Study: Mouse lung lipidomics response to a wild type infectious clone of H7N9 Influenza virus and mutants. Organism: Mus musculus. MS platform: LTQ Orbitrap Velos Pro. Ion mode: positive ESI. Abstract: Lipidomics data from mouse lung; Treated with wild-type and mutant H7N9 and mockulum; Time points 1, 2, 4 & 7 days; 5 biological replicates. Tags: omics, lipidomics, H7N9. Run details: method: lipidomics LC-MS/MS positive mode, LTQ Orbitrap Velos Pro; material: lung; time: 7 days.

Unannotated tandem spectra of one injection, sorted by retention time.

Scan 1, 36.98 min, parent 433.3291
strong (>30%): 275.093 289.053 141.065 127.035 148.974
medium (5-30%): 85.090 307.136 293.134 99.062
weak (<5%): 322.907

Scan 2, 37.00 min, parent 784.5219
strong (>30%): 599.558 184.030 766.537 643.675
medium (5-30%): 767.533 437.448 686.662 769.682 436.367 612.680

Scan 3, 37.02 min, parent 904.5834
strong (>30%): 600.523
medium (5-30%): 599.537 645.544
weak (<5%): 860.394

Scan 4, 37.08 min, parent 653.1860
strong (>30%): 635.478 447.249 607.676 634.664 597.335 590.604 468.509
medium (5-30%): 608.646 589.581 341.315

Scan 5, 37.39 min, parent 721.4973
strong (>30%): 703.628 184.058 595.602 549.567 623.628 662.570
medium (5-30%): 676.480 578.617 663.528 704.664

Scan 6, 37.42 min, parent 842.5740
strong (>30%): 625.584 624.604
medium (5-30%): 657.659 623.596 549.535 671.657 824.796
weak (<5%): 797.677 655.719

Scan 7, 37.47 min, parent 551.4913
strong (>30%): 237.171 238.183 239.178 240.176 219.179 220.122
medium (5-30%): 135.029 137.058 314.272 123.144

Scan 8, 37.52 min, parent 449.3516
strong (>30%): 141.101 309.154 291.135 142.068 290.175 308.190 85.104 313.302
medium (5-30%): 289.222 307.147

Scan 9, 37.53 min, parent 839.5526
strong (>30%): 654.605
medium (5-30%): 198.887 821.455 653.615 663.662 822.558
weak (<5%): 583.377 765.601 664.706 511.273

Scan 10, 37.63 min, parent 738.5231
strong (>30%): 602.595 375.329 675.686 597.485 301.311 720.459 528.565
medium (5-30%): 566.622 682.841 475.327

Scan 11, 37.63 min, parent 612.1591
strong (>30%): 355.068 299.060 281.050 223.062
medium (5-30%): 285.008 357.066 225.042 297.081 221.083
weak (<5%): 149.044

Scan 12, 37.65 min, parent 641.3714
strong (>30%): 194.982
medium (5-30%): 596.176 622.965 280.899 355.278 356.136 623.598 297.122 298.152 374.094

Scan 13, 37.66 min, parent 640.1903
strong (>30%): 297.039 281.043 594.655 355.162 595.347 299.079 577.490 455.344 622.568
medium (5-30%): 372.929

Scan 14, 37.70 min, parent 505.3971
strong (>30%): 460.382 447.401 496.933 488.486 282.121 417.363
medium (5-30%): 291.256 283.092 459.205 363.429

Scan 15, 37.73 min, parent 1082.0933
strong (>30%): 1065.206 601.090
medium (5-30%): 1064.403 573.180

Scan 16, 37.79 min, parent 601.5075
strong (>30%): 314.258 313.286 315.260
medium (5-30%): 270.232 269.239
weak (<5%): 265.264 203.197 319.286 263.153 204.145

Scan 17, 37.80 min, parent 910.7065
strong (>30%): 650.609 649.605 892.466
medium (5-30%): 725.594 648.604 285.077 605.518 651.506 893.544 812.038

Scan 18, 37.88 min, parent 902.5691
strong (>30%): 455.384 456.372 844.674 884.689 717.563 287.056 469.363 470.412 817.610 599.479

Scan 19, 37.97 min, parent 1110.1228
strong (>30%): 1092.113 993.719 826.595 964.566 956.857
medium (5-30%): 759.597 866.603 932.365 809.877 935.213

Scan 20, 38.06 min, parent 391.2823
strong (>30%): 279.110 148.932
medium (5-30%): 113.045 166.980 261.092 71.101 373.305

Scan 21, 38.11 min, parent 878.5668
strong (>30%): 820.526
medium (5-30%): 860.542 791.657 693.617 861.747 625.552 550.139 679.633 605.531
weak (<5%): 818.683

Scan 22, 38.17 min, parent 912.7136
strong (>30%): 649.584
medium (5-30%): 894.598 727.637 652.648 852.669 854.641 802.715 792.659 624.624 895.587

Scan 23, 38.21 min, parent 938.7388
strong (>30%): 920.805 921.754 793.745
medium (5-30%): 875.822 657.740 624.794 546.459 879.546 702.858 593.379

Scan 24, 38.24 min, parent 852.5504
strong (>30%): 183.976
medium (5-30%): 834.618 667.566 608.593
weak (<5%): 765.586 792.532 835.645 794.658 550.503 807.601

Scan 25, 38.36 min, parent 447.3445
strong (>30%): 141.089 289.149 307.169
medium (5-30%): 99.091 85.114 149.007
weak (<5%): 289.806

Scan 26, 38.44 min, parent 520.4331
strong (>30%): 475.383 447.421 501.708 503.344
medium (5-30%): 457.234 439.251 155.180 474.366 197.073 483.518

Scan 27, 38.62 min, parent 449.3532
strong (>30%): 291.189 141.104 290.208 142.120 289.288 309.287 308.278 99.123
medium (5-30%): 431.326 143.132

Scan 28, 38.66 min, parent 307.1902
strong (>30%): 148.978 166.957 289.073
medium (5-30%): 141.067 85.115 99.130

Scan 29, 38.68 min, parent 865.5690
strong (>30%): 680.658 847.605 802.449 848.674 602.629
medium (5-30%): 693.542 807.717 577.676 806.669 833.671

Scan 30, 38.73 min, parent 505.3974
strong (>30%): 460.417 487.415 488.020 432.493
medium (5-30%): 281.085 283.129 470.055 464.495 429.416 123.143
